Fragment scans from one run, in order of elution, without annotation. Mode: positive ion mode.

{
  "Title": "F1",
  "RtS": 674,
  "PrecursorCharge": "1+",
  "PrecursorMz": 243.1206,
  "mz": [243.120, 197.128, 86.097, 84.044, 198.099, 167.071],
  "intensity": [999, 166, 124, 65, 58, 53]
}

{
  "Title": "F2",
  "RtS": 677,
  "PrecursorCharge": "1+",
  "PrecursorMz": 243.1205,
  "mz": [243.120, 197.129, 86.097, 62.891],
  "intensity": [999, 126, 121, 49]
}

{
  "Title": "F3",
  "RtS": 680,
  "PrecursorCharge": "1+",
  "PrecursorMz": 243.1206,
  "mz": [243.120, 197.128, 86.097, 91.878, 225.124, 50.922, 77.902, 71.020],
  "intensity": [999, 233, 167, 74, 66, 59, 55, 50]
}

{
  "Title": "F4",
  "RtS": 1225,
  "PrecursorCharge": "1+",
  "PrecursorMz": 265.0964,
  "mz": [265.096, 245.089, 91.877, 241.952, 65.060, 62.044, 69.099],
  "intensity": [999, 196, 111, 57, 54, 52, 49]
}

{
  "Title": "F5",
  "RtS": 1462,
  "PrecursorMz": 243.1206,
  "mz": [243.120, 216.077, 210.239, 126.868, 172.086, 200.083, 103.925, 65.965],
  "intensity": [999, 102, 56, 54, 53, 53, 45, 42]
}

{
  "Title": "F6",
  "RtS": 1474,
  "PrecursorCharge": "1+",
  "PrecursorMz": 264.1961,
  "mz": [264.196, 246.184, 134.060, 148.075, 90.017],
  "intensity": [999, 172, 105, 58, 41]
}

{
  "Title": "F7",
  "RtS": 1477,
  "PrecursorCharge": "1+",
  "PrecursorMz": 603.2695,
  "mz": [415.164, 245.070, 263.080, 227.060, 91.884, 430.817],
  "intensity": [999, 969, 427, 152, 61, 56]
}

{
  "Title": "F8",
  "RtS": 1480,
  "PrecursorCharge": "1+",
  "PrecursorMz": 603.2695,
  "mz": [415.164, 245.070, 263.080, 227.059, 109.842, 55.996, 351.840],
  "intensity": [999, 731, 380, 107, 47, 44, 43]
}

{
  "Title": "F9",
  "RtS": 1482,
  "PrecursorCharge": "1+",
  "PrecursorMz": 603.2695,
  "mz": [415.164, 245.070, 263.080, 227.059, 116.896, 269.913, 166.003, 91.884, 237.293],
  "intensity": [999, 659, 304, 154, 48, 46, 44, 44, 41]
}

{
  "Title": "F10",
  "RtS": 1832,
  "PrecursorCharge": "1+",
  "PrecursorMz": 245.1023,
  "mz": [83.050, 245.102, 113.060, 70.066, 235.997],
  "intensity": [999, 192, 188, 122, 50]
}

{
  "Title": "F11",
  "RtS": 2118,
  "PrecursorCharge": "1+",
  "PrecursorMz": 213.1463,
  "mz": [213.146, 84.960, 148.943, 130.933, 192.790, 61.957, 81.919],
  "intensity": [999, 148, 120, 75, 68, 61, 56]
}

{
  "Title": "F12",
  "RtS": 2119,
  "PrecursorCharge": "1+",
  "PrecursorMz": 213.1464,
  "mz": [213.146, 84.960, 139.039, 184.063, 152.967, 52.993],
  "intensity": [999, 169, 100, 76, 75, 53]
}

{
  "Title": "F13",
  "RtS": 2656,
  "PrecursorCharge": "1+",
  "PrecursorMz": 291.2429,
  "mz": [291.243, 91.877, 220.206, 115.847, 167.826],
  "intensity": [999, 133, 113, 73, 56]
}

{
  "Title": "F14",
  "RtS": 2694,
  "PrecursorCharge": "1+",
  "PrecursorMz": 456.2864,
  "mz": [206.092, 438.276, 456.287, 410.278, 426.868, 377.403, 189.948, 346.204, 348.911, 92.053],
  "intensity": [999, 296, 282, 65, 57, 54, 53, 51, 49, 47]
}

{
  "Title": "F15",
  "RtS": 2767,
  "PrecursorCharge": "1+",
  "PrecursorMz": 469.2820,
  "mz": [469.281, 230.092, 192.113, 204.113, 441.281, 191.105, 258.716, 125.031, 280.330, 227.161],
  "intensity": [999, 182, 165, 100, 99, 69, 65, 64, 62, 61]
}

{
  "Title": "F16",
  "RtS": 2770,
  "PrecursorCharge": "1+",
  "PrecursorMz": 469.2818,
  "mz": [469.281, 230.092, 204.113, 192.113, 380.230, 191.106, 330.329, 335.415, 364.296, 280.849],
  "intensity": [999, 203, 107, 86, 69, 41, 38, 36, 36, 35]
}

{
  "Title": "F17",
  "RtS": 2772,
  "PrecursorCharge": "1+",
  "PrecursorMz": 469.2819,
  "mz": [469.281, 230.092, 204.113, 380.232, 192.113, 191.104, 334.890, 441.284, 326.241, 190.098],
  "intensity": [999, 220, 145, 77, 76, 51, 47, 47, 45, 43]
}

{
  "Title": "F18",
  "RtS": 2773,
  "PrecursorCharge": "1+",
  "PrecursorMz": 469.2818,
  "mz": [469.282, 230.093, 204.113, 192.113, 441.285, 408.226, 380.232, 191.105, 190.097, 457.861],
  "intensity": [999, 246, 107, 89, 67, 67, 66, 61, 46, 40]
}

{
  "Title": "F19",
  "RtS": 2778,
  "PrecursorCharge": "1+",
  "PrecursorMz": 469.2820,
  "mz": [469.281, 230.092, 204.114, 192.114, 441.284, 191.105, 231.775, 420.910, 201.063, 200.190],
  "intensity": [999, 193, 122, 104, 71, 61, 54, 52, 46, 46]
}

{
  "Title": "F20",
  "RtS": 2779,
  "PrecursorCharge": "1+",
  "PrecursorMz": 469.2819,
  "mz": [469.281, 230.092, 204.113, 192.113, 380.233, 441.285, 252.810, 191.104, 155.146, 91.883],
  "intensity": [999, 171, 139, 131, 111, 82, 68, 58, 57, 57]
}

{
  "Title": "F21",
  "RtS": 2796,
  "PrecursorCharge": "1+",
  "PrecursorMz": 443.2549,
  "mz": [443.255, 187.050, 177.066, 175.086, 161.071, 411.230, 178.073, 183.835, 62.987, 84.940],
  "intensity": [999, 539, 532, 180, 130, 107, 88, 62, 53, 53]
}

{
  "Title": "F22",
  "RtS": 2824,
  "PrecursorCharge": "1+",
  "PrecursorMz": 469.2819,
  "mz": [469.281, 230.092, 204.113, 441.285, 192.112, 100.033, 172.866, 396.367, 76.949, 59.049],
  "intensity": [999, 153, 140, 65, 63, 52, 51, 49, 45, 42]
}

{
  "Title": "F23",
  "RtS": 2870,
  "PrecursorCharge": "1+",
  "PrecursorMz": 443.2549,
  "mz": [187.050, 443.254, 177.066, 175.087, 425.244, 178.074, 223.167, 161.071, 160.090, 219.076],
  "intensity": [999, 728, 719, 559, 345, 220, 162, 91, 82, 73]
}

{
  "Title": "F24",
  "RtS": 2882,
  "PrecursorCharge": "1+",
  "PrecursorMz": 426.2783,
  "mz": [426.275, 175.087, 408.265, 232.206, 177.066, 394.249, 234.185, 380.270, 409.248, 206.190],
  "intensity": [999, 258, 233, 208, 135, 93, 61, 53, 53, 38]
}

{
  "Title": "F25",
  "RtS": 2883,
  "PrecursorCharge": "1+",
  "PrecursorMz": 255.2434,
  "mz": [184.206, 214.143, 175.087, 255.243, 224.200, 176.089, 196.206, 57.058],
  "intensity": [999, 329, 286, 82, 68, 68, 58, 54]
}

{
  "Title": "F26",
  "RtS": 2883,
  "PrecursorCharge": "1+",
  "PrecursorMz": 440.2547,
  "mz": [440.254, 175.086, 201.066, 163.087, 387.277, 206.823, 133.951, 152.975],
  "intensity": [999, 626, 130, 77, 76, 72, 63, 62]
}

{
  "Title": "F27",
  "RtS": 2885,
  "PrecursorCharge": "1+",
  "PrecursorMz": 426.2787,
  "mz": [426.275, 175.087, 408.265, 232.206, 177.066, 394.249, 409.249, 380.270, 234.185, 206.191],
  "intensity": [999, 231, 194, 165, 123, 67, 47, 45, 41, 34]
}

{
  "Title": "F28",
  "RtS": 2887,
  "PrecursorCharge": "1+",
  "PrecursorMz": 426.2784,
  "mz": [426.275, 175.087, 408.264, 232.206, 177.066, 394.249, 234.184, 409.250, 380.271, 161.071],
  "intensity": [999, 250, 231, 196, 157, 92, 56, 54, 44, 38]
}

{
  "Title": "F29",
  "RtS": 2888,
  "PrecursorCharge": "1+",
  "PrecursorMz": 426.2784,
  "mz": [426.275, 175.087, 408.265, 232.206, 177.066, 394.248, 234.185, 409.247, 206.191, 380.270],
  "intensity": [999, 241, 232, 186, 125, 96, 68, 42, 40, 38]
}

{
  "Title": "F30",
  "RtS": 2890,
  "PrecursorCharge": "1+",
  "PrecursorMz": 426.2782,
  "mz": [426.276, 175.087, 408.265, 232.206, 177.066, 394.249, 409.248, 234.185, 380.269, 206.191],
  "intensity": [999, 270, 219, 192, 150, 80, 61, 58, 51, 39]
}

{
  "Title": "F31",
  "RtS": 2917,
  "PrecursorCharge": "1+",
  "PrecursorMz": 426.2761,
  "mz": [426.275, 175.086, 408.266, 394.246, 177.066, 232.206, 234.185, 380.269, 318.207, 409.247],
  "intensity": [999, 225, 161, 145, 142, 83, 59, 57, 45, 36]
}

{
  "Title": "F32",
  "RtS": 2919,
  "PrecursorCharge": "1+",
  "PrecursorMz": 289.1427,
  "mz": [200.095, 199.092, 289.142, 62.061, 180.089],
  "intensity": [999, 268, 187, 79, 79]
}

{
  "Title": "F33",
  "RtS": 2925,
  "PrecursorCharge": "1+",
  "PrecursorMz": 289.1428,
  "mz": [200.095, 199.092, 289.142, 180.089, 62.061],
  "intensity": [999, 243, 166, 76, 67]
}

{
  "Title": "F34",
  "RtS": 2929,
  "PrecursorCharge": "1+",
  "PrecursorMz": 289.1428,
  "mz": [200.095, 199.092, 289.143, 62.061, 180.089],
  "intensity": [999, 301, 141, 78, 64]
}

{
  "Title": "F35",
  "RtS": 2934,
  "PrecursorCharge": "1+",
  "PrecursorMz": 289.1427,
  "mz": [200.095, 199.092, 289.142, 180.089, 62.061],
  "intensity": [999, 294, 176, 82, 53]
}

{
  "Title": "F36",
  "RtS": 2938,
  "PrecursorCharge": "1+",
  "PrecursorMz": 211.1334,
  "mz": [211.132, 128.951, 146.961, 167.809],
  "intensity": [999, 152, 113, 32]
}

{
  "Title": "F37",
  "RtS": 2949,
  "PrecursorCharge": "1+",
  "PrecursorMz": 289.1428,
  "mz": [200.095, 199.091, 289.142, 62.061, 180.088],
  "intensity": [999, 211, 159, 71, 62]
}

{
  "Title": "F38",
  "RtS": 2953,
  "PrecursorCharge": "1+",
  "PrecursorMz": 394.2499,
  "mz": [394.249, 162.066, 91.883, 352.345, 327.119, 387.865, 238.068, 71.005],
  "intensity": [999, 122, 110, 77, 68, 65, 55, 50]
}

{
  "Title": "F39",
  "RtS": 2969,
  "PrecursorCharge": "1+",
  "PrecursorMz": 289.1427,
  "mz": [200.095, 199.092, 289.142, 62.061, 180.089],
  "intensity": [999, 301, 156, 78, 53]
}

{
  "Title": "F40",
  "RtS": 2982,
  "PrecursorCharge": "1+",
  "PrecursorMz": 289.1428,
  "mz": [200.095, 199.092, 289.142, 62.061, 180.089],
  "intensity": [999, 244, 181, 71, 60]
}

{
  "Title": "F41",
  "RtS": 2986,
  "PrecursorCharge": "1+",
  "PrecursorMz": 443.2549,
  "mz": [201.066, 187.050, 443.255, 177.066, 425.244, 141.163, 273.173, 140.114, 67.914, 90.121],
  "intensity": [999, 309, 303, 172, 135, 53, 50, 47, 46, 46]
}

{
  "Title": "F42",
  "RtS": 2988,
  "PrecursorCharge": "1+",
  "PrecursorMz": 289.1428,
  "mz": [200.095, 199.092, 289.143, 180.088, 62.061],
  "intensity": [999, 194, 153, 71, 56]
}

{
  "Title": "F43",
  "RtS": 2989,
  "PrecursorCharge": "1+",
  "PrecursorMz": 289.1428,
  "mz": [200.095, 199.092, 289.142, 180.089, 62.061],
  "intensity": [999, 227, 191, 74, 65]
}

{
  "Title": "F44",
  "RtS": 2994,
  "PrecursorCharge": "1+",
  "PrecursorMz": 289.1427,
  "mz": [200.095, 199.092, 289.143, 180.089, 62.061],
  "intensity": [999, 252, 165, 80, 76]
}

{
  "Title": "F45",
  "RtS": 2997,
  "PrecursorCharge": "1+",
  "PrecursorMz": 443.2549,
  "mz": [201.066, 443.254, 187.050, 425.244, 177.066, 219.075],
  "intensity": [999, 280, 245, 123, 110, 49]
}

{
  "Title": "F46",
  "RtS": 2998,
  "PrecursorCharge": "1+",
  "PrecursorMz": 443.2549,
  "mz": [201.066, 187.050, 443.254, 425.243, 177.066, 219.075],
  "intensity": [999, 218, 213, 132, 117, 57]
}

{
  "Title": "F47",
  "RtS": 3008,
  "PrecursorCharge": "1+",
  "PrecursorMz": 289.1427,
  "mz": [200.095, 199.092, 289.143, 62.061, 180.089],
  "intensity": [999, 236, 164, 97, 72]
}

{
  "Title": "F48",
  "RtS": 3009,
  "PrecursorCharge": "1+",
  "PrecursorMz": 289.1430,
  "mz": [200.095, 199.092, 289.142, 180.088, 62.061, 179.083],
  "intensity": [999, 235, 146, 71, 62, 54]
}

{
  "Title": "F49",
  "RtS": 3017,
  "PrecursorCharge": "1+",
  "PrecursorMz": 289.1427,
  "mz": [200.095, 199.092, 289.143, 180.089, 62.061],
  "intensity": [999, 250, 159, 76, 68]
}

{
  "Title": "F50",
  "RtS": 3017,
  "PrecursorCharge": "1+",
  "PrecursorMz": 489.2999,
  "mz": [376.238, 408.265, 91.885, 248.880, 106.073, 57.028],
  "intensity": [999, 440, 126, 76, 59, 46]
}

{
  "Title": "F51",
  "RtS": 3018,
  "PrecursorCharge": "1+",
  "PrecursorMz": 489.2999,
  "mz": [376.238, 408.264, 91.876, 234.083, 228.958, 318.949],
  "intensity": [999, 446, 167, 83, 75, 72]
}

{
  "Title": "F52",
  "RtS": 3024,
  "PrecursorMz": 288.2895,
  "mz": [199.092, 288.289, 179.085, 62.061],
  "intensity": [999, 123, 77, 65]
}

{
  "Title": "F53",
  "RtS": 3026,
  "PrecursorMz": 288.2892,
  "mz": [199.092, 288.289, 179.085, 62.061],
  "intensity": [999, 153, 77, 62]
}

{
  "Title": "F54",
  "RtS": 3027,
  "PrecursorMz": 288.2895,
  "mz": [199.092, 288.289, 179.085, 62.061],
  "intensity": [999, 163, 80, 58]
}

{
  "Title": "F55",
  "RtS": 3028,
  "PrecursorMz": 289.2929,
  "mz": [200.095, 199.092, 289.293, 180.089, 62.061, 237.167, 84.081],
  "intensity": [999, 223, 165, 63, 60, 59, 48]
}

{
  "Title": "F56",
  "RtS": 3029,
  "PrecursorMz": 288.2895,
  "mz": [199.092, 288.289, 179.085, 62.061],
  "intensity": [999, 166, 75, 59]
}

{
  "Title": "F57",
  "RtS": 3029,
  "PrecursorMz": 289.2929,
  "mz": [200.095, 199.092, 289.293, 180.089, 62.061],
  "intensity": [999, 207, 192, 53, 53]
}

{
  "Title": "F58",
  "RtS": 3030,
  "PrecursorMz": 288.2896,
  "mz": [199.092, 288.289, 179.085, 62.061],
  "intensity": [999, 183, 85, 72]
}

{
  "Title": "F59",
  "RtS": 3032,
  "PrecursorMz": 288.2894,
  "mz": [199.092, 288.289, 179.085, 62.061],
  "intensity": [999, 173, 78, 63]
}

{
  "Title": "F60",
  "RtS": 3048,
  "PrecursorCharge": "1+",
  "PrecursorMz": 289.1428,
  "mz": [200.095, 199.092, 289.143, 180.089, 62.061],
  "intensity": [999, 252, 154, 86, 56]
}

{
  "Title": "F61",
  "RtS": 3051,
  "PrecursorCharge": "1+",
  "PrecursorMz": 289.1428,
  "mz": [200.095, 199.092, 289.142, 62.061, 180.089],
  "intensity": [999, 216, 172, 71, 60]
}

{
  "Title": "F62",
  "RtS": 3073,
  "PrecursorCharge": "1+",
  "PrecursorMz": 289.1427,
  "mz": [200.095, 199.092, 289.143, 62.061, 180.089],
  "intensity": [999, 236, 178, 66, 59]
}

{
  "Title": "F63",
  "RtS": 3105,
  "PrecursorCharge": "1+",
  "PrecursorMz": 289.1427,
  "mz": [200.095, 199.092, 289.142, 180.089, 179.083],
  "intensity": [999, 251, 179, 79, 42]
}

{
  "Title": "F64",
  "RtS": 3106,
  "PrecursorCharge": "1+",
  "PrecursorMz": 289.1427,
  "mz": [200.095, 199.092, 289.142, 62.061, 180.088],
  "intensity": [999, 275, 175, 70, 49]
}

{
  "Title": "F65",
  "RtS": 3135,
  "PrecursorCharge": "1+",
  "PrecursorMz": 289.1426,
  "mz": [200.095, 289.143, 199.092, 62.061, 180.089],
  "intensity": [999, 214, 209, 84, 59]
}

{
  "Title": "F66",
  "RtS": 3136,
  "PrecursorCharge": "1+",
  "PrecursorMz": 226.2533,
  "mz": [226.253, 117.980, 161.970, 143.959, 116.972, 84.960, 91.055, 66.049],
  "intensity": [999, 145, 127, 79, 73, 60, 58, 58]
}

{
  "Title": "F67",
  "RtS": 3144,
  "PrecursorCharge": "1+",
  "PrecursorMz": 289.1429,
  "mz": [200.095, 199.091, 289.143, 180.089, 62.061],
  "intensity": [999, 240, 165, 78, 61]
}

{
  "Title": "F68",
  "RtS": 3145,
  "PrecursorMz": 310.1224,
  "mz": [288.180, 185.098, 60.082, 288.681, 126.025, 218.101, 252.135, 266.129, 252.112, 209.096],
  "intensity": [999, 787, 173, 146, 130, 126, 74, 57, 54, 50]
}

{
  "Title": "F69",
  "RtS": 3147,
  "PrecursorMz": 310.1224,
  "mz": [288.180, 185.098, 60.082, 288.682, 126.025, 218.102, 252.112, 259.143, 252.134, 193.238],
  "intensity": [999, 718, 180, 137, 135, 117, 94, 66, 46, 44]
}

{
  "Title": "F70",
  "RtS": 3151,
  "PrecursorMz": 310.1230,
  "mz": [185.098, 288.180, 60.082, 126.025, 218.101, 252.112, 288.682, 125.017, 252.134, 127.033],
  "intensity": [999, 805, 243, 216, 120, 94, 92, 87, 77, 76]
}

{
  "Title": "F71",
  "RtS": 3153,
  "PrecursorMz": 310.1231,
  "mz": [288.180, 185.098, 60.082, 126.025, 288.681, 252.112, 259.141, 292.145, 266.129, 211.094],
  "intensity": [999, 848, 218, 114, 111, 74, 68, 56, 54, 52]
}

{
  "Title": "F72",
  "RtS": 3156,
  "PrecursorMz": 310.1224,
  "mz": [185.098, 288.180, 60.082, 126.025, 218.102, 125.017, 252.112, 244.135, 266.129, 252.134],
  "intensity": [999, 803, 307, 198, 170, 128, 106, 87, 73, 73]
}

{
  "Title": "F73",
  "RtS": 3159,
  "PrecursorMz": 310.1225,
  "mz": [185.098, 288.180, 60.082, 126.025, 252.111, 218.102, 211.094, 125.017, 288.682, 259.143],
  "intensity": [999, 530, 274, 231, 114, 110, 92, 90, 72, 70]
}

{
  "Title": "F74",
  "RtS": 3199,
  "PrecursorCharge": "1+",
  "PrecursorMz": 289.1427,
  "mz": [200.095, 199.092, 289.142, 180.089, 62.061],
  "intensity": [999, 235, 146, 75, 60]
}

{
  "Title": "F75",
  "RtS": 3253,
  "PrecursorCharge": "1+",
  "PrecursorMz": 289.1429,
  "mz": [200.095, 199.092, 289.143, 180.089, 62.061],
  "intensity": [999, 236, 152, 71, 62]
}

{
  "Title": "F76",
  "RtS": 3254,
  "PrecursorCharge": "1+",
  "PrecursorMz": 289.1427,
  "mz": [200.095, 199.092, 289.142, 62.061, 180.090, 91.877],
  "intensity": [999, 263, 141, 69, 61, 41]
}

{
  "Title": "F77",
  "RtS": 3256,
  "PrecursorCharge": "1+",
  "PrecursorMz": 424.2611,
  "mz": [424.260, 110.097, 378.255, 91.882, 315.171, 399.409, 191.082, 155.877],
  "intensity": [999, 127, 101, 71, 71, 70, 69, 58]
}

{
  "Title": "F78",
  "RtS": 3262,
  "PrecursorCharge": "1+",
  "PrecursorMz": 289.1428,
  "mz": [200.095, 199.092, 289.143, 62.061, 180.089],
  "intensity": [999, 225, 174, 79, 66]
}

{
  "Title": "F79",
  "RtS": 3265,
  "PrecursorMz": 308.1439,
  "mz": [308.143, 220.906, 202.896, 91.878, 174.035, 135.975, 243.921, 273.155, 71.922, 68.880],
  "intensity": [999, 145, 100, 82, 75, 75, 74, 63, 54, 54]
}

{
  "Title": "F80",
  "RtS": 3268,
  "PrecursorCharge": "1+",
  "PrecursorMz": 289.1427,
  "mz": [200.095, 199.092, 289.143, 180.089, 62.061],
  "intensity": [999, 259, 164, 64, 63]
}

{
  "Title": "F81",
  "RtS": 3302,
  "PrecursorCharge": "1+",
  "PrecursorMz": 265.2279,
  "mz": [265.228, 245.089, 92.964, 115.849, 149.098, 149.865, 91.883, 62.039, 89.955, 67.024],
  "intensity": [999, 193, 77, 74, 69, 67, 66, 65, 64, 63]
}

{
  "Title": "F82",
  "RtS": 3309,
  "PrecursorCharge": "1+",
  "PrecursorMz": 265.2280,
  "mz": [265.227, 245.089, 181.855, 204.241, 171.985, 54.032],
  "intensity": [999, 280, 80, 79, 72, 54]
}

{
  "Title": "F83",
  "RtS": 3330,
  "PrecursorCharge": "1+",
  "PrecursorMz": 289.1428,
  "mz": [200.095, 199.092, 289.143, 62.061, 180.089],
  "intensity": [999, 243, 166, 90, 71]
}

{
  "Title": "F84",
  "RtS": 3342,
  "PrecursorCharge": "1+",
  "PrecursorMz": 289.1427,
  "mz": [200.095, 199.092, 289.143, 180.088, 62.061],
  "intensity": [999, 237, 134, 96, 61]
}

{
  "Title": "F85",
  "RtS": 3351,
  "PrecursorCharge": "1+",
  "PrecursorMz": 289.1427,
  "mz": [200.095, 199.091, 289.142, 62.061, 180.089],
  "intensity": [999, 255, 159, 65, 53]
}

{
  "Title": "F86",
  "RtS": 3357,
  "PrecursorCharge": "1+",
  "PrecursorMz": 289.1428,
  "mz": [200.095, 199.092, 289.143, 180.089, 62.061],
  "intensity": [999, 229, 125, 92, 66]
}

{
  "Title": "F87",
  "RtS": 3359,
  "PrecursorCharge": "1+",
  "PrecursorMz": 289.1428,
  "mz": [200.095, 199.092, 289.142, 62.061, 180.090, 91.878],
  "intensity": [999, 279, 201, 71, 66, 46]
}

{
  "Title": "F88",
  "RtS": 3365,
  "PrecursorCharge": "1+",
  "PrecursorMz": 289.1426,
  "mz": [200.095, 199.092, 289.143, 180.088, 62.061],
  "intensity": [999, 240, 172, 83, 78]
}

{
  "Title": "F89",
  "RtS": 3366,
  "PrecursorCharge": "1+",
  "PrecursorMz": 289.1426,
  "mz": [200.095, 199.091, 289.143, 62.061, 180.089],
  "intensity": [999, 262, 186, 95, 83]
}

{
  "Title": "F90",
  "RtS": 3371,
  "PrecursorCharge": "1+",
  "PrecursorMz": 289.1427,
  "mz": [200.095, 199.092, 289.143, 180.089, 62.061],
  "intensity": [999, 229, 185, 78, 73]
}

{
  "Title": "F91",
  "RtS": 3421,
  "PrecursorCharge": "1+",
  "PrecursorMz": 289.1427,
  "mz": [200.095, 199.092, 289.143, 62.061, 180.089],
  "intensity": [999, 232, 148, 58, 51]
}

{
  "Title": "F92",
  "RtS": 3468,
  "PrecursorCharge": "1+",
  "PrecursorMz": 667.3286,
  "mz": [547.261, 406.248, 634.329, 575.255, 590.341, 531.265, 530.266, 186.891, 157.947],
  "intensity": [999, 935, 240, 226, 221, 196, 104, 56, 55]
}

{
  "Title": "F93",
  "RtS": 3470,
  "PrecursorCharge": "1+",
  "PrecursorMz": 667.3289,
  "mz": [547.261, 406.249, 575.250, 531.268, 590.341, 634.326, 530.256, 299.674, 384.335, 399.328],
  "intensity": [999, 816, 281, 263, 250, 192, 139, 54, 54, 52]
}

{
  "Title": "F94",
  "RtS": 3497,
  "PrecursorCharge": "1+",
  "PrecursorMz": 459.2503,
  "mz": [264.195, 409.211, 238.180, 78.107, 157.084, 174.959, 83.961, 197.072],
  "intensity": [999, 263, 105, 77, 70, 62, 60, 59]
}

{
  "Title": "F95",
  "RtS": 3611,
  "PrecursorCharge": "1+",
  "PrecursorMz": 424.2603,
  "mz": [424.263, 406.249, 379.238, 191.081, 392.232, 407.232, 189.066, 177.066, 101.851, 233.129],
  "intensity": [999, 914, 365, 350, 287, 273, 258, 177, 79, 78]
}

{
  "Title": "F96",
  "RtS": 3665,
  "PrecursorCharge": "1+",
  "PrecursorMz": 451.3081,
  "mz": [451.307, 289.228, 232.107, 245.202, 316.707, 136.038, 245.014, 108.012, 108.881, 410.896],
  "intensity": [999, 513, 281, 92, 63, 61, 60, 55, 54, 54]
}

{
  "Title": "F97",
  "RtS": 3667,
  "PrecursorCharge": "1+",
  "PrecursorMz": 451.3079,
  "mz": [451.307, 289.227, 232.108, 245.200, 105.045, 188.081, 429.068, 265.965, 347.082, 92.120],
  "intensity": [999, 599, 372, 178, 50, 41, 33, 32, 32, 28]
}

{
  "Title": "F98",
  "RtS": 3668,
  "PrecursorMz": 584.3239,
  "mz": [457.297, 403.185, 567.294, 304.118, 305.121, 280.144, 402.181, 569.236, 319.128, 483.277],
  "intensity": [999, 519, 485, 359, 333, 299, 274, 171, 137, 136]
}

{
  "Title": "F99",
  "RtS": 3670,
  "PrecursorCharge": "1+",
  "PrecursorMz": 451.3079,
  "mz": [451.307, 289.227, 232.108, 245.201, 105.045, 188.081],
  "intensity": [999, 727, 321, 178, 66, 31]
}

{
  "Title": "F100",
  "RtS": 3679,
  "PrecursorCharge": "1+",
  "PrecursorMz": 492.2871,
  "mz": [492.286, 469.918, 470.012, 470.085, 470.144, 470.198, 481.920, 481.293, 413.039, 180.929],
  "intensity": [999, 186, 185, 153, 107, 102, 80, 64, 56, 54]
}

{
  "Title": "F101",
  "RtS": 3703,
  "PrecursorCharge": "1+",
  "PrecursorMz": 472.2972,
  "mz": [472.295, 469.953, 470.037, 470.103, 470.159, 91.877, 119.004, 143.100],
  "intensity": [999, 270, 231, 164, 124, 70, 67, 59]
}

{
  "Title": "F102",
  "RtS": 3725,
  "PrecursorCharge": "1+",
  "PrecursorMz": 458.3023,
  "mz": [458.302, 204.113, 260.103, 206.092, 232.107, 440.291, 233.116, 257.115, 258.122, 305.180],
  "intensity": [999, 395, 231, 130, 77, 67, 58, 49, 30, 27]
}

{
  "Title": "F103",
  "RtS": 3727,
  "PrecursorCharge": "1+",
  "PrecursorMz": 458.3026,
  "mz": [458.302, 204.113, 260.103, 206.093, 440.290, 232.108, 233.115, 410.282, 171.054, 98.946],
  "intensity": [999, 500, 298, 149, 123, 71, 65, 44, 34, 32]
}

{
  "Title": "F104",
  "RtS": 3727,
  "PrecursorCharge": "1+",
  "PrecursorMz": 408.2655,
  "mz": [408.265, 376.237, 161.071, 116.852, 118.068, 61.008, 155.031, 208.764, 138.064, 97.015],
  "intensity": [999, 198, 160, 78, 71, 68, 67, 67, 65, 62]
}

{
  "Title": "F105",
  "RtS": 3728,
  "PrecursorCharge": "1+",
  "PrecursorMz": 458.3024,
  "mz": [458.301, 204.113, 260.103, 206.092, 440.290, 232.107, 91.883, 237.044, 233.115],
  "intensity": [999, 377, 243, 180, 79, 58, 50, 50, 47]
}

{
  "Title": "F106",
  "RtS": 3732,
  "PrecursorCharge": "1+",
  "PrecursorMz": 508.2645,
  "mz": [508.263, 435.233, 420.211, 167.931, 74.074],
  "intensity": [999, 107, 103, 72, 70]
}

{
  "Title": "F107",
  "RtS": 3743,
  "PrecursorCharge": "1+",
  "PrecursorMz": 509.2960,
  "mz": [205.043, 424.242, 509.297, 262.161, 86.061, 282.027, 305.203, 73.069, 217.874],
  "intensity": [999, 690, 462, 386, 137, 80, 77, 72, 72]
}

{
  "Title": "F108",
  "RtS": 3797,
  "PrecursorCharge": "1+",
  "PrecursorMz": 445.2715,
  "mz": [175.087, 233.092, 445.270, 231.076, 232.085, 204.089, 91.883, 203.080, 300.989, 202.073],
  "intensity": [999, 540, 352, 345, 171, 87, 78, 54, 47, 47]
}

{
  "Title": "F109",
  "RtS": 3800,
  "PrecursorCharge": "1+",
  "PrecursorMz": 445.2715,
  "mz": [175.087, 233.093, 231.076, 445.267, 232.083, 203.081, 123.002, 341.130, 129.918, 122.000],
  "intensity": [999, 380, 265, 247, 92, 79, 63, 63, 57, 55]
}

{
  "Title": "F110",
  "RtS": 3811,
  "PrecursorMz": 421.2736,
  "mz": [421.268, 378.217, 281.116, 390.257, 294.124, 406.239, 189.066, 158.203, 305.678],
  "intensity": [999, 154, 123, 99, 90, 76, 75, 57, 56]
}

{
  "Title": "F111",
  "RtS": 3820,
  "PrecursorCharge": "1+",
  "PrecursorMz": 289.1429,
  "mz": [200.095, 199.092, 289.142, 62.061, 180.089, 179.082],
  "intensity": [999, 259, 187, 73, 65, 42]
}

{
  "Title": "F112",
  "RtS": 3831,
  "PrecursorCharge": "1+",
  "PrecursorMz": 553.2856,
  "mz": [205.043, 424.242, 262.162, 553.284, 352.752, 264.084, 408.340, 166.942, 280.731],
  "intensity": [999, 661, 427, 291, 66, 61, 55, 54, 49]
}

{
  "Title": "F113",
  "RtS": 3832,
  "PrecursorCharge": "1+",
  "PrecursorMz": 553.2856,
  "mz": [205.043, 424.242, 262.162, 553.283, 91.877],
  "intensity": [999, 515, 404, 190, 58]
}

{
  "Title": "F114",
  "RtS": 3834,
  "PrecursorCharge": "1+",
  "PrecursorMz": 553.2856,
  "mz": [205.043, 424.242, 262.162, 553.285, 130.050],
  "intensity": [999, 531, 417, 218, 43]
}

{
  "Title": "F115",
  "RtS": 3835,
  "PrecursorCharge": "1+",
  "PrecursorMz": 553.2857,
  "mz": [205.043, 424.242, 262.162, 553.283],
  "intensity": [999, 509, 487, 230]
}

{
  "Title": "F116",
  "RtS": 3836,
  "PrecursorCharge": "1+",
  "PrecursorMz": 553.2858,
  "mz": [205.043, 424.242, 262.162, 553.284],
  "intensity": [999, 623, 424, 286]
}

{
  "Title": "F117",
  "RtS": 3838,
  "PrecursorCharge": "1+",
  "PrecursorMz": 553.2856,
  "mz": [205.043, 424.242, 262.162, 553.285],
  "intensity": [999, 529, 399, 244]
}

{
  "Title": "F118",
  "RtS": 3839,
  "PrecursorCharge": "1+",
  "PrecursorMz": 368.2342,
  "mz": [368.233, 350.221, 91.877, 152.927, 54.010, 67.959],
  "intensity": [999, 166, 103, 51, 44, 42]
}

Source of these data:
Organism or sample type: Streptomyces coelicolor
Mass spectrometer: Diones UltiMate 3000
Preparation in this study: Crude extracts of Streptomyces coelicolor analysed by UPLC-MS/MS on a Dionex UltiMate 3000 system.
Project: Streptomyces data August 2019
Keywords: Streptomyces
